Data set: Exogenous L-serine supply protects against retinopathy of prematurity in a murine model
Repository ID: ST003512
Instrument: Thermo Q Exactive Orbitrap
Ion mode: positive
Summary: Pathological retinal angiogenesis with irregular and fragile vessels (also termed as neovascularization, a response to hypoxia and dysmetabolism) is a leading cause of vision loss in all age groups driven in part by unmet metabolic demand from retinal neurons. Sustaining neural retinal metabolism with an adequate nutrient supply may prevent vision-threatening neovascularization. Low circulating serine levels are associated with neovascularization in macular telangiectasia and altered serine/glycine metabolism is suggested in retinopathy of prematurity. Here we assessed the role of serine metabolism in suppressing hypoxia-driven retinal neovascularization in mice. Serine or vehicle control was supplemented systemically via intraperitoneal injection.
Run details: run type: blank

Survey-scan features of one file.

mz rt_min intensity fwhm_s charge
129.0544 6.50 6.0e3 24 -
151.0973 6.52 4.2e4 12 -
142.0607 6.52 3.9e4 5 -
129.0655 6.52 3.7e4 5 -
167.0919 6.52 3.6e4 8 -
153.0765 6.52 3.5e4 8 -
179.0919 6.52 3.1e4 12 -
127.0611 6.52 3.0e4 8 -
142.0970 6.52 2.9e4 5 -
99.0919 6.52 2.7e4 5 -
143.0812 6.52 2.7e4 7 -
100.0395 6.52 2.5e4 5 -
138.1021 6.52 2.2e4 5 -
193.1076 6.52 2.2e4 5 -
147.0758 6.52 2.1e4 5 -
141.0654 6.52 2.0e4 5 -
115.0502 6.52 1.9e4 7 -
195.0867 6.52 1.9e4 7 -
172.0709 6.52 1.6e4 8 -
69.0452 6.52 1.2e4 5 -
164.0812 6.52 1.2e4 11 -
90.0553 6.52 1.1e4 69 -
150.1019 6.52 1.1e4 8 -
76.0761 6.52 1.0e4 11 -
169.0964 6.52 7.0e3 12 -
108.0808 6.54 6.3e3 26 -
264.0362 6.54 6.0e3 41 -
164.9824 6.57 5.8e3 94 -
172.1325 6.59 6.4e3 58 -
164.1357 6.64 6.2e3 11 -
83.0859 6.64 5.7e3 27 -
292.0737 6.64 5.6e3 6 -
152.1064 6.66 7.2e3 35 -
269.1061 6.66 5.9e3 20 -
122.0585 6.66 5.7e3 13 -
179.0630 6.68 6.9e3 116 -
145.0966 6.73 6.5e3 16 -
279.2306 6.73 6.2e3 37 -
395.9181 6.73 5.6e3 20 -
331.0626 6.75 1.5e4 93 -
474.8920 6.75 1.3e4 139 -
131.1558 6.75 1.1e4 19 -
212.1636 6.75 7.4e3 19 -
159.1567 6.75 6.8e3 16 -
156.9612 6.75 6.6e3 114 -
166.0717 6.75 6.3e3 15 -
133.9967 6.75 5.9e3 124 -
165.0591 6.75 5.9e3 18 -
228.1698 6.75 5.7e3 28 -
145.0134 6.77 4.1e4 27 -
150.0544 6.77 8.4e3 133 -
166.0493 6.77 6.5e3 24 -
188.0311 6.77 6.4e3 17 -
225.0935 6.79 6.5e3 29 -
139.1113 6.82 5.8e3 17 -
132.0652 6.84 2.0e4 17 -
109.0649 6.84 6.8e3 27 -
179.1059 6.86 6.1e3 124 -
144.9505 6.88 4.2e4 7 -
149.0915 6.88 2.9e4 13 -
130.1323 6.88 2.7e4 22 -
130.1859 6.88 2.2e4 11 -
234.9109 6.88 6.0e3 35 -
165.0750 6.93 1.2e4 17 -
115.0502 6.93 9.8e3 25 -
84.6785 6.93 7.0e3 26 -
169.0855 6.93 6.2e3 17 -
182.1168 6.93 5.8e3 40 -
78.9846 6.93 5.7e3 12 -
145.0135 6.95 4.3e4 9 -
106.0864 6.95 1.5e4 19 -
122.1054 6.95 1.1e4 34 -
252.1252 6.95 8.1e3 64 -
182.1016 6.95 7.9e3 13 -
135.1012 6.95 7.1e3 51 -
352.9076 6.95 6.3e3 41 -
139.0749 6.95 6.2e3 21 -
103.0391 6.95 5.9e3 15 -
187.1433 6.95 5.5e3 49 -
129.0544 6.99 5.5e3 15 -
631.8022 7.04 9.6e3 13 -
152.0700 7.04 9.4e3 63 -
215.1381 7.04 6.3e3 23 -
167.0365 7.04 6.1e3 12 -
259.1165 7.04 5.7e3 21 -
146.9481 7.06 1.8e4 24 -
183.0757 7.06 7.8e3 20 -
213.0724 7.08 9.0e3 102 -
259.1893 7.08 7.0e3 54 -
279.2307 7.08 6.7e3 15 -
252.9961 7.08 6.0e3 78 -
145.0134 7.10 4.3e4 11 -
137.0454 7.10 2.3e4 16 -
142.0859 7.10 1.4e4 72 -
140.0338 7.10 9.2e3 20 -
84.6787 7.10 7.5e3 11 -
397.9141 7.10 6.1e3 11 -
165.0593 7.10 5.8e3 31 -
171.0990 7.10 5.7e3 15 -
150.1451 7.13 1.1e4 16 -
350.0754 7.13 6.3e3 33 -
236.9090 7.13 6.3e3 27 -
108.0809 7.13 5.5e3 11 -
150.0776 7.15 1.0e4 20 -
145.0141 7.17 3.4e4 4 -
122.0079 7.17 7.1e3 131 -
211.0705 7.19 2.3e4 16 -
204.0429 7.19 1.4e4 83 -
117.0658 7.19 1.3e4 5 -
116.0818 7.19 1.1e4 20 -
133.1049 7.19 1.1e4 33 -
156.0762 7.19 1.0e4 31 -
242.1043 7.19 9.8e3 106 -
145.0966 7.19 9.0e3 17 -
144.0651 7.19 9.0e3 75 -
147.0759 7.19 8.7e3 29 -
131.0812 7.19 8.2e3 100 -
146.9470 7.22 1.9e4 31 -
265.0023 7.24 8.1e3 135 -
136.0753 7.24 7.8e3 138 -
127.1227 7.24 5.8e3 21 -
121.1011 7.24 5.7e3 37 -
462.1552 7.24 5.7e3 47 -
159.1567 7.24 5.7e3 12 -
144.0651 7.26 8.3e3 35 -
283.0440 7.26 8.3e3 179 -
359.0242 7.26 7.7e3 170 -
473.3188 7.26 7.2e3 95 -
107.0492 7.26 5.5e3 13 -
169.0852 7.28 6.4e3 27 -
225.1952 7.28 6.1e3 107 -
202.1905 7.28 5.6e3 8 -
122.1053 7.31 1.8e4 43 -
200.0576 7.31 1.7e4 71 -
175.1093 7.31 1.6e4 13 -
103.0544 7.31 9.4e3 19 -
189.0400 7.33 6.8e3 39 -
184.0597 7.35 7.1e3 165 -
167.0364 7.35 6.2e3 28 -
144.9496 7.37 4.2e4 12 -
122.0562 7.37 1.7e4 12 -
128.1010 7.37 1.4e4 15 -
140.0702 7.37 7.1e3 78 -
167.0894 7.37 6.5e3 27 -
382.8753 7.37 6.1e3 28 -
264.0362 7.37 5.8e3 17 -
314.2675 7.37 5.8e3 28 -
111.0812 7.39 1.3e4 9 -
225.0935 7.39 6.8e3 51 -
129.0544 7.39 6.6e3 51 -
263.0811 7.39 6.2e3 19 -
308.0257 7.39 5.5e3 13 -
187.0706 7.42 2.6e4 20 -
134.1172 7.42 6.7e3 75 -
750.5602 7.44 2.1e4 188 1
209.0523 7.44 9.6e3 15 -
229.1426 7.44 9.1e3 198 -
109.0649 7.44 6.7e3 13 -
78.9846 7.44 5.6e3 8 -
101.0599 7.46 2.3e4 20 -
88.4590 7.46 5.7e3 27 -
261.0754 7.48 7.3e3 9 -
221.0831 7.48 6.4e3 11 -
279.2308 7.48 5.5e3 13 -
159.0622 7.51 4.3e4 13 -
119.0702 7.51 2.7e4 13 -
83.0496 7.51 2.6e4 13 -
279.0859 7.51 9.0e3 12 -
84.6785 7.51 7.3e3 107 -
236.9091 7.51 6.3e3 84 -
145.0139 7.53 3.7e4 5 -
144.9508 7.53 3.2e4 7 -
71.0496 7.53 1.3e4 16 -
159.0466 7.53 9.7e3 55 -
123.0793 7.53 7.2e3 33 -
243.2057 7.53 6.6e3 20 -
198.1843 7.53 6.0e3 19 -
193.1215 7.53 5.7e3 28 -
152.0700 7.55 6.7e3 43 -
177.0571 7.57 6.9e3 82 -
108.0809 7.57 6.6e3 17 -
279.0105 7.57 6.4e3 92 -
139.0749 7.57 6.2e3 42 -
313.2725 7.57 5.8e3 16 -
224.1636 7.57 5.8e3 24 -
123.0799 7.57 5.5e3 15 -
228.0969 7.59 1.6e4 17 -
125.0959 7.59 6.8e3 39 -
174.0380 7.59 6.6e3 16 -
209.1528 7.59 5.8e3 41 -
84.0448 7.62 4.4e4 17 -
189.0400 7.62 5.9e3 28 -
137.0705 7.62 5.7e3 22 -
189.0725 7.64 3.2e4 17 -
78.3574 7.64 6.5e3 12 -
134.0808 7.64 6.0e3 15 -
147.0839 7.64 5.7e3 60 -
206.0239 7.66 1.7e4 135 -
227.0111 7.66 1.1e4 11 -
152.1065 7.66 7.4e3 41 -
124.1118 7.66 6.2e3 24 -
388.3405 7.66 6.1e3 25 -
152.0424 7.66 5.8e3 11 -
135.1012 7.66 5.5e3 34 -
139.0861 7.68 7.2e3 101 -
168.1125 7.68 6.9e3 13 -
180.1011 7.68 5.6e3 48 -
122.0571 7.71 1.3e4 13 -
137.0818 7.71 9.2e3 55 -
156.0762 7.71 8.4e3 33 -
141.0767 7.71 7.7e3 24 -
102.0663 7.71 7.5e3 17 -
123.0664 7.71 7.3e3 56 -
103.0867 7.71 7.3e3 20 -
99.0667 7.71 6.9e3 30 -
153.0765 7.71 6.7e3 9 -
163.0972 7.71 6.4e3 41 -
213.1257 7.71 6.3e3 15 -
137.0454 7.73 2.6e4 18 -
145.0137 7.75 3.9e4 9 -
122.1057 7.75 1.3e4 9 -
231.0650 7.75 8.1e3 127 -
350.0770 7.75 6.0e3 14 -
235.1683 7.77 8.6e3 77 -
113.0458 7.77 7.9e3 31 -
111.1169 7.77 7.5e3 105 -
133.0757 7.79 6.3e3 37 -
155.1537 7.82 3.8e4 26 -
160.0963 7.84 1.1e4 31 -
167.0365 7.84 6.1e3 12 -
164.9949 7.84 5.5e3 44 -
144.9499 7.86 4.3e4 21 -
146.9473 7.86 2.0e4 26 -
263.1090 7.86 1.3e4 15 -
76.0762 7.86 6.8e3 23 -
228.1950 7.86 5.7e3 19 -
279.1003 7.86 5.7e3 12 -
241.1271 7.86 5.5e3 7 -
216.0345 7.89 7.1e3 15 -
212.1636 7.89 5.8e3 49 -
156.9612 7.89 5.7e3 28 -
225.1952 7.91 5.6e3 36 -
163.0384 7.93 1.0e4 14 -
127.0751 7.93 5.8e3 75 -
126.0217 7.96 8.0e3 262 -
135.0662 7.96 6.5e3 14 -
397.9143 7.96 6.2e3 46 -
318.9375 8.00 8.9e3 266 -
123.0801 8.00 6.7e3 19 -
172.1689 8.00 6.3e3 12 -
88.4587 8.00 6.2e3 120 -
115.0502 8.00 5.7e3 10 -
266.0736 8.00 5.7e3 30 -
133.1049 8.03 1.1e4 19 -
382.8755 8.03 8.1e3 34 -
473.3190 8.03 6.4e3 21 -
225.0412 8.03 6.2e3 15 -
328.1590 8.05 8.0e3 14 -
433.3300 8.05 6.2e3 59 -
92.1106 8.07 2.4e4 15 -
240.0000 8.07 1.7e4 332 -
721.6432 8.07 6.8e3 99 -
187.1070 8.07 6.4e3 26 -
105.0700 8.09 7.8e3 73 -
140.0338 8.09 7.3e3 37 -
352.9077 8.09 6.6e3 45 -
265.0024 8.09 5.9e3 11 -
192.1588 8.09 5.7e3 17 -
145.0126 8.12 3.8e4 7 -
279.1005 8.12 6.1e3 16 -
400.8860 8.14 8.8e3 85 -
137.0706 8.14 6.5e3 29 -
137.0682 8.16 1.0e4 14 -
144.0652 8.16 9.9e3 34 -
153.0766 8.16 6.3e3 11 -
323.1622 8.16 6.1e3 12 -
231.0462 8.19 1.5e4 67 -
170.1533 8.19 7.9e3 92 -
263.0812 8.19 7.8e3 48 -
78.9561 8.19 7.7e3 75 -
238.9135 8.19 6.6e3 117 -
202.1905 8.19 5.9e3 26 -
293.0621 8.19 5.5e3 16 -
145.0135 8.21 4.4e4 21 -
147.0122 8.21 1.9e4 52 -
191.1099 8.21 1.9e4 223 -
357.1456 8.21 1.7e4 185 -
371.1614 8.21 1.5e4 89 -
122.1055 8.21 1.4e4 30 -
347.1437 8.21 6.8e3 77 -
399.3454 8.21 6.0e3 16 -
141.1019 8.21 5.7e3 23 -
278.0916 8.21 5.5e3 16 -
316.9775 8.23 2.3e4 396 -
385.1770 8.23 1.1e4 97 -
122.0576 8.23 8.3e3 5 -
208.1171 8.23 7.9e3 141 -
429.1468 8.23 6.7e3 27 -
316.2835 8.23 6.6e3 21 -
129.0543 8.23 6.2e3 23 -
133.9966 8.23 6.1e3 45 -
114.1132 8.23 5.9e3 34 -
267.1077 8.25 2.0e4 15 -
125.0959 8.25 7.3e3 109 -
243.2058 8.25 6.3e3 25 -
273.0598 8.25 6.2e3 36 -
309.2261 8.25 5.7e3 19 -
162.1119 8.28 8.2e3 20 -
78.3574 8.30 6.5e3 74 -
225.0936 8.30 6.2e3 41 -
187.1434 8.30 6.0e3 32 -
234.9110 8.32 8.1e3 37 -
73.0653 8.32 6.7e3 40 -
153.9986 8.32 6.5e3 12 -
142.0496 8.35 8.6e3 323 -
279.0106 8.35 6.8e3 25 -
83.0860 8.35 6.1e3 36 -
114.1121 8.35 5.8e3 25 -
279.2307 8.37 6.3e3 25 -
313.2724 8.37 5.9e3 44 -
133.0757 8.37 5.8e3 19 -
146.0596 8.39 7.6e3 16 -
264.0362 8.39 6.3e3 27 -
134.0809 8.39 5.8e3 16 -
205.0964 8.41 3.0e4 15 -
182.1645 8.41 6.6e3 16 -
282.0507 8.41 5.9e3 33 -
252.9961 8.44 6.9e3 51 -
350.0768 8.44 5.7e3 8 -
144.1380 8.44 5.6e3 26 -
162.0755 8.46 8.7e3 27 -
211.0932 8.46 8.3e3 10 -
210.1956 8.46 8.2e3 14 -
209.1528 8.46 6.2e3 23 -
284.1329 8.46 5.6e3 10 -
230.9155 8.48 1.8e4 15 -
121.1011 8.48 5.5e3 30 -
208.9336 8.50 3.5e4 15 -
222.9493 8.50 1.6e4 15 -
167.9857 8.50 1.0e4 10 -
224.9446 8.50 6.5e3 14 -
73.0653 8.50 5.9e3 11 -
152.9480 8.50 5.9e3 60 -
144.9507 8.53 3.9e4 37 -
141.9831 8.53 3.7e4 12 -
186.9518 8.53 2.8e4 14 -
164.9700 8.53 2.3e4 14 -
165.9903 8.53 2.1e4 12 -
180.9809 8.53 1.8e4 14 -
210.9291 8.53 1.4e4 14 -
115.9640 8.53 1.4e4 12 -
184.0632 8.53 1.3e4 16 -
166.9655 8.53 8.8e3 12 -
169.0013 8.53 8.7e3 11 -
265.0024 8.53 7.1e3 116 -
191.9671 8.53 6.1e3 10 -
156.9901 8.55 2.4e4 14 -
194.9966 8.55 2.4e4 14 -
200.9673 8.55 2.1e4 16 -
224.9075 8.55 1.2e4 12 -
181.0137 8.55 1.1e4 11 -
188.9472 8.55 1.1e4 14 -
158.9855 8.55 8.9e3 11 -
202.9627 8.55 8.8e3 12 -
216.9784 8.57 1.7e4 12 -
184.0008 8.57 1.1e4 14 -
232.9109 8.57 7.5e3 8 -
135.1013 8.57 6.1e3 63 -
114.1130 8.59 6.4e3 31 -
174.1118 8.59 5.8e3 84 -
145.0138 8.62 4.2e4 25 -
174.0381 8.62 1.7e4 11 -
155.0534 8.62 1.6e4 8 -
259.1893 8.64 6.5e3 52 -
151.0111 8.64 6.0e3 37 -
84.6788 8.66 7.5e3 8 -
212.1636 8.66 6.6e3 69 -
169.0716 8.69 2.7e4 364 -
100.0395 8.69 2.0e4 15 -
109.0634 8.69 1.8e4 14 -
133.0313 8.69 1.3e4 21 -
111.0805 8.69 8.5e3 141 -
158.0675 8.69 7.9e3 12 -
99.0668 8.69 5.8e3 11 -
184.0598 8.69 5.7e3 30 -
145.0967 8.69 5.6e3 38 -
144.9508 8.71 3.2e4 10 -
150.0578 8.71 1.7e4 22 -
146.9483 8.71 1.4e4 14 -
93.0451 8.73 1.9e4 14 -
144.0651 8.73 6.7e3 23 -
140.0468 8.73 5.9e3 7 -
225.0412 8.73 5.5e3 14 -
82.9453 8.76 1.3e4 10 -
96.9221 8.76 1.3e4 8 -
224.0477 8.76 6.8e3 17 -
165.0592 8.76 6.4e3 145 -
129.0544 8.76 6.0e3 23 -
83.0860 8.76 5.8e3 14 -
80.9483 8.78 3.4e4 12 -
